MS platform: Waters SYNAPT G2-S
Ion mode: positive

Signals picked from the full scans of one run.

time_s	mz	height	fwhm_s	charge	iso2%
29	163.104	1.1e2	12	-	-
30	194.114	2.1e2	25	-	-
30	105.026	1.6e2	19	-	-
30	127.949	1.5e2	30	-	-
30	302.081	1.0e2	9	-	-
32	192.937	2.8e2	13	-	-
32	275.887	2.2e2	19	-	-
32	384.272	1.7e2	24	-	-
33	102.006	4.9e2	7	-	-
33	168.948	1.8e2	7	-	-
33	88.975	1.4e2	9	-	-
33	110.969	1.0e2	10	-	-
34	197.124	2.7e2	29	-	-
34	157.997	2.0e2	12	-	-
35	301.076	3.9e2	15	-	-
35	279.863	3.1e2	10	-	-
35	328.876	1.6e2	14	-	-
35	150.909	1.5e2	15	-	-
35	142.952	1.3e2	19	-	-
35	98.979	1.2e2	14	-	-
35	111.085	1.0e2	20	-	-
36	149.018	4.1e2	12	-	-
36	156.037	3.3e2	8	-	-
36	179.061	2.1e2	11	-	-
36	189.939	1.6e2	11	-	-
38	312.326	3.6e2	30	-	-
38	156.957	1.8e2	12	-	-
38	130.001	1.7e2	26	-	-
38	250.897	1.3e2	9	-	-
40	236.935	3.0e2	10	-	-
40	170.091	2.4e2	5	-	-
40	307.857	2.4e2	5	-	-
40	261.907	2.2e2	10	-	-
40	179.913	2.0e2	39	-	-
40	101.933	1.8e2	15	-	-
40	219.929	1.0e2	11	-	-
42	138.981	2.5e2	10	-	-
42	199.177	2.1e2	17	-	-
42	193.914	1.5e2	11	-	-
42	115.973	1.2e2	12	-	-
43	161.007	3.1e2	17	-	-
43	247.892	1.9e2	25	-	-
43	187.122	1.7e2	26	-	-
43	163.033	1.6e2	7	-	-
43	309.937	1.6e2	15	-	-
43	135.074	1.5e2	21	-	-
45	190.933	2.9e2	15	-	-
45	204.112	1.8e2	18	-	-
45	177.122	1.6e2	19	-	-
45	317.054	1.3e2	14	-	-
46	136.924	2.7e2	15	-	-
46	207.980	1.2e2	20	-	-
46	219.898	1.0e2	16	-	-
48	161.090	3.2e2	9	-	-
48	117.928	2.3e2	12	-	-
48	103.948	1.7e2	34	-	-
48	242.891	8.6e1	8	-	-
49	183.105	2.0e2	14	-	-
49	262.859	1.7e2	11	-	-
49	93.967	1.6e2	38	-	-
49	178.904	1.6e2	21	-	-
49	227.936	1.5e2	10	-	-
50	125.980	3.8e2	9	-	-
50	184.989	2.5e2	36	-	-
50	135.984	1.8e2	16	-	-
50	140.062	1.5e2	12	-	-
50	88.007	1.2e2	21	-	-
53	55.927	9.5e1	10	-	-
53	336.864	8.1e1	8	-	-
54	140.957	4.7e2	10	-	-
54	245.890	2.9e2	5	-	-
54	101.934	2.0e2	10	-	-
54	223.902	2.0e2	9	-	-
54	163.107	1.0e2	10	-	-
55	174.144	3.5e2	10	-	-
55	219.894	1.8e2	9	-	-
55	191.916	9.9e1	8	-	-
58	154.979	2.4e2	6	-	-
58	209.979	1.4e2	26	-	-
58	140.990	1.1e2	12	-	-
59	258.881	2.7e2	21	-	-
59	138.959	1.6e2	7	-	-
59	302.079	1.3e2	23	-	-
59	127.949	1.3e2	16	-	-
59	413.266	1.1e2	12	-	-
60	190.928	4.8e2	6	-	-
61	130.959	3.0e2	8	-	-
61	109.962	2.3e2	14	-	-
61	176.980	1.8e2	20	-	-
61	185.886	1.4e2	12	-	-
63	111.961	5.0e2	16	-	-
63	258.886	4.0e2	13	-	-
63	140.960	3.9e2	23	-	-
63	96.964	3.4e2	8	-	-
63	149.090	2.0e2	13	-	-
63	177.942	1.8e2	22	-	-
63	105.957	1.8e2	12	-	-
63	112.960	1.3e2	12	-	-
63	357.845	1.2e2	12	-	-
63	392.825	1.1e2	12	-	-
63	56.935	8.6e1	7	-	-
66	172.129	2.8e2	12	-	-
66	280.874	1.9e2	17	-	-
67	140.995	2.0e2	8	-	-
67	120.005	1.7e2	25	-	-
67	307.858	1.0e2	9	-	-
67	193.915	1.0e2	9	-	-
67	193.943	7.8e1	16	-	-
68	219.930	3.1e2	17	-	-
68	214.137	2.1e2	27	-	-
68	138.983	2.0e2	15	-	-
68	270.888	1.0e2	17	-	-
68	202.890	8.6e1	8	-	-
70	218.864	2.2e2	11	-	-
70	140.061	1.8e2	13	-	-
70	368.274	1.8e2	18	-	-
71	220.931	1.2e2	14	-	-
71	90.970	9.2e1	9	-	-
72	144.976	1.9e2	8	-	-
72	281.099	1.8e2	22	-	-
72	383.262	1.6e2	11	-	-
72	219.171	1.1e2	10	-	-
73	179.058	2.3e2	12	-	-
73	131.945	2.2e2	30	-	-
73	78.978	1.3e2	11	-	-
75	218.924	3.5e2	9	-	-
75	184.987	2.8e2	10	-	-
75	142.956	2.7e2	6	-	-
75	105.027	2.1e2	21	-	-
75	309.936	1.5e2	18	-	-
75	152.974	1.3e2	11	-	-
75	250.952	1.2e2	18	-	-
78	161.090	2.5e2	27	-	-
78	219.053	1.7e2	33	-	-
79	90.896	3.9e2	10	-	-
79	130.002	2.4e2	12	-	-
79	131.075	1.7e2	11	-	-
79	162.933	1.1e2	18	-	-
81	183.108	4.2e2	15	-	-
81	267.897	2.2e2	9	-	-
82	312.326	3.6e2	13	-	-
82	166.953	2.2e2	19	-	-
82	174.144	2.0e2	24	-	-
82	168.951	1.6e2	5	-	-
82	145.949	1.1e2	6	-	-
83	192.936	2.6e2	10	-	-
83	141.978	2.6e2	12	-	-
83	197.126	2.0e2	16	-	-
83	177.124	1.5e2	49	-	-
83	178.905	1.4e2	25	-	-
83	190.933	1.3e2	12	-	-
83	154.986	1.2e2	15	-	-
84	114.960	2.6e2	13	-	-
84	154.977	2.6e2	21	-	-
84	192.143	2.2e2	12	-	-
84	86.010	2.1e2	12	-	-
84	191.913	1.6e2	22	-	-
86	230.889	4.1e2	9	-	-
86	131.945	3.8e2	9	-	-
86	241.882	2.8e2	36	-	-
86	413.273	2.5e2	30	-	-
86	199.145	2.5e2	15	-	-
86	138.983	2.2e2	14	-	-
86	159.111	1.3e2	11	-	-
86	144.987	1.3e2	13	-	-
87	284.292	4.8e2	10	-	-
87	170.091	1.7e2	17	-	-
87	187.123	1.3e2	23	-	-
87	177.942	1.2e2	23	-	-
87	195.944	8.5e1	6	-	-
88	194.114	4.8e2	14	-	-
88	111.962	3.8e2	16	-	-
88	192.945	3.7e2	19	-	-
88	246.863	1.7e2	12	-	-
88	302.076	1.0e2	8	-	-
91	214.138	2.4e2	8	-	-
91	140.954	1.8e2	27	-	-
91	391.268	1.3e2	14	-	-
92	284.236	3.0e2	10	-	-
93	156.885	1.7e2	14	-	-
93	110.002	1.0e2	15	-	-
94	140.959	3.6e2	6	-	-
94	78.978	1.4e2	24	-	-
94	245.894	1.1e2	12	-	-
94	176.977	1.0e2	11	-	-
96	156.956	2.2e2	22	-	-
96	293.108	1.9e2	12	-	-
97	213.885	2.0e2	33	-	-
97	152.974	1.8e2	18	-	-
97	279.863	1.6e2	14	-	-
97	145.029	1.4e2	16	-	-
97	223.907	1.4e2	7	-	-
97	159.964	1.2e2	9	-	-
98	111.962	4.0e2	33	-	-
98	116.969	4.0e2	16	-	-
98	140.998	3.2e2	14	-	-
98	172.129	2.6e2	34	-	-
98	181.928	2.5e2	14	-	-
98	124.949	2.1e2	12	-	-
98	173.927	8.2e1	8	-	-
99	95.967	4.2e2	8	-	-
99	172.972	2.2e2	19	-	-
99	218.924	1.9e2	22	-	-
99	86.946	1.4e2	47	-	-
99	135.986	1.2e2	12	-	-
100	232.943	2.4e2	8	-	-
100	161.092	2.4e2	10	-	-
100	130.960	2.3e2	11	-	-
100	140.062	2.2e2	9	-	-
100	144.986	1.8e2	9	-	-
100	89.064	1.7e2	10	-	-
103	138.957	2.3e2	14	-	-
103	101.958	1.9e2	45	-	-
103	270.885	1.6e2	8	-	-
103	229.137	1.5e2	9	-	-
103	217.101	1.1e2	14	-	-
103	391.263	1.0e2	12	-	-
104	200.142	4.2e2	14	-	-
104	104.003	2.9e2	7	-	-
104	168.950	1.5e2	12	-	-
104	296.906	1.4e2	17	-	-
104	368.274	1.3e2	10	-	-
104	407.235	1.1e2	23	-	-
106	151.916	4.8e2	5	-	-
106	192.140	2.7e2	11	-	-
106	413.271	2.4e2	12	-	-
106	194.950	1.5e2	12	-	-
106	208.939	1.1e2	13	-	-
106	212.916	8.2e1	11	-	-
107	125.979	2.9e2	9	-	-
107	201.883	1.6e2	34	-	-
107	262.858	8.9e1	12	-	-
108	209.923	3.4e2	12	-	-
108	214.138	2.6e2	19	-	-
108	120.004	2.1e2	53	-	-
108	163.107	2.1e2	39	-	-
108	140.995	1.9e2	34	-	-
108	222.956	1.4e2	13	-	-
108	187.121	1.2e2	13	-	-
109	100.926	2.6e2	28	-	-
109	103.949	2.2e2	11	-	-
109	250.954	1.1e2	18	-	-
109	145.949	1.0e2	15	-	-
109	209.976	6.3e1	7	-	-
110	199.144	1.6e2	14	-	-
111	195.909	4.2e2	12	-	-
111	174.143	2.5e2	4	-	-
111	222.125	2.2e2	15	-	-
111	317.049	1.8e2	22	-	-
111	230.884	1.7e2	8	-	-
111	280.872	1.3e2	18	-	-
111	226.897	8.0e1	12	-	-
112	192.152	2.2e2	9	-	-
112	218.865	1.6e2	17	-	-
112	223.905	1.4e2	8	-	-
115	149.017	3.4e2	21	-	-
115	90.970	8.3e1	12	-	-
116	171.144	4.8e2	10	-	-
116	163.035	2.5e2	11	-	-
116	170.112	1.8e2	9	-	-
117	183.108	3.7e2	34	-	-
117	135.074	2.6e2	11	-	-
117	197.124	2.6e2	35	-	-
117	93.967	9.5e1	18	-	-
119	184.880	2.6e2	25	-	-
119	312.330	2.2e2	10	-	-
119	130.001	2.0e2	12	-	-
119	156.884	1.7e2	9	-	-
119	150.909	1.5e2	17	-	-
119	170.091	1.5e2	27	-	-
119	98.979	8.9e1	9	-	-
120	181.102	1.7e2	26	-	-
121	140.960	2.8e2	19	-	-
121	217.856	1.4e2	9	-	-
121	152.973	1.3e2	13	-	-
121	115.972	1.2e2	17	-	-
121	114.976	1.1e2	10	-	-
121	272.878	1.1e2	21	-	-
122	118.080	1.8e2	16	-	-
122	78.977	1.7e2	66	-	-
122	407.242	1.2e2	17	-	-
123	192.936	2.8e2	13	-	-
123	246.861	2.5e2	18	-	-
123	158.967	2.4e2	6	-	-
123	136.915	2.4e2	8	-	-
123	219.934	2.3e2	15	-	-
123	126.981	1.7e2	23	-	-
123	135.987	9.1e1	19	-	-
125	367.266	2.3e2	12	-	-
125	92.959	1.9e2	21	-	-
125	279.864	1.7e2	24	-	-
125	112.964	1.6e2	12	-	-
125	127.949	1.4e2	12	-	-
127	114.961	2.8e2	16	-	-
127	166.953	2.3e2	18	-	-
127	70.935	1.2e2	23	-	-
129	204.113	3.4e2	5	-	-
129	142.960	2.4e2	22	-	-
129	140.063	2.4e2	12	-	-
129	143.953	1.6e2	13	-	-
129	222.125	1.2e2	17	-	-
129	247.890	1.2e2	16	-	-
129	124.950	2.7e2	7	-	-
129	218.864	2.0e2	7	-	-
131	312.326	3.0e2	13	-	-
131	133.921	2.5e2	10	-	-
131	181.928	2.5e2	7	-	-
131	179.103	2.0e2	7	-	-
131	209.976	1.4e2	11	-	-
132	173.925	2.1e2	17	-	-
132	191.914	1.5e2	14	-	-
133	125.981	2.0e2	18	-	-
133	89.064	1.5e2	11	-	-
133	182.187	1.0e2	12	-	-
134	156.036	4.4e2	47	-	-
134	171.144	3.8e2	9	-	-
134	94.958	2.6e2	29	-	-
134	98.963	2.3e2	33	-	-
134	220.934	1.7e2	10	-	-
134	130.961	1.0e2	25	-	-
134	149.089	7.5e1	6	-	-
136	241.882	3.2e2	10	-	-
136	177.123	1.6e2	9	-	-
136	280.869	1.3e2	13	-	-
136	182.024	1.3e2	17	-	-
136	144.986	1.1e2	14	-	-
137	193.926	3.7e2	22	-	-
137	178.903	2.3e2	6	-	-
137	219.932	2.1e2	8	-	-
138	126.965	2.8e2	6	-	-
138	92.993	1.6e2	15	-	-
141	156.038	5.0e2	14	-	-
141	301.074	4.4e2	17	-	-
141	284.294	4.3e2	22	-	-
141	173.075	3.0e2	8	-	-
141	219.053	2.7e2	11	-	-
141	258.887	1.7e2	13	-	-
141	86.946	1.4e2	9	-	-
141	159.965	6.6e1	11	-	-
142	158.969	1.6e2	21	-	-
142	112.949	1.2e2	11	-	-
143	183.111	3.5e2	11	-	-
143	162.932	2.6e2	11	-	-
143	199.145	2.0e2	9	-	-
143	218.927	2.0e2	8	-	-
143	172.972	1.8e2	16	-	-
143	429.244	1.6e2	14	-	-
143	195.997	1.3e2	19	-	-
143	281.098	1.2e2	7	-	-
144	194.115	3.7e2	14	-	-
144	247.890	1.6e2	14	-	-
144	168.949	1.0e2	17	-	-
146	139.983	4.6e2	8	-	-
146	268.909	3.5e2	15	-	-
146	192.143	3.3e2	10	-	-
146	103.949	1.1e2	21	-	-
146	107.010	1.1e2	14	-	-
146	141.928	7.5e1	8	-	-
146	163.033	1.7e2	12	-	-
147	182.957	4.5e2	13	-	-
147	98.962	2.9e2	15	-	-
147	219.056	2.3e2	12	-	-
147	126.981	2.1e2	10	-	-
147	92.959	1.7e2	7	-	-
147	138.957	1.6e2	5	-	-
147	127.949	1.4e2	11	-	-
147	314.876	1.4e2	11	-	-
147	114.978	1.2e2	8	-	-
147	180.969	1.0e2	9	-	-
149	136.925	3.8e2	11	-	-
149	114.960	3.3e2	6	-	-
149	209.925	2.6e2	59	-	-
149	199.177	2.7e2	9	-	-
149	105.027	2.2e2	25	-	-
149	179.059	2.2e2	7	-	-
149	143.954	2.0e2	9	-	-
149	384.272	1.9e2	24	-	-
149	140.963	1.9e2	10	-	-
149	222.956	1.8e2	21	-	-
149	141.930	1.6e2	24	-	-
149	220.933	1.5e2	11	-	-
149	90.969	1.4e2	10	-	-
149	125.958	8.8e1	16	-	-
152	134.938	3.2e2	16	-	-
152	281.102	1.8e2	9	-	-
152	178.905	1.7e2	23	-	-
152	218.925	1.5e2	25	-	-
152	118.079	1.3e2	19	-	-
153	172.128	2.4e2	15	-	-
153	260.923	5.9e1	12	-	-
154	139.958	2.5e2	12	-	-
154	172.971	2.0e2	5	-	-
154	312.330	2.0e2	26	-	-
154	184.881	1.9e2	16	-	-
154	302.080	1.3e2	20	-	-
154	207.981	1.2e2	17	-	-
155	192.156	4.6e2	5	-	-
155	138.967	2.5e2	4	-	-
155	140.953	2.0e2	6	-	-
155	201.883	1.5e2	26	-	-
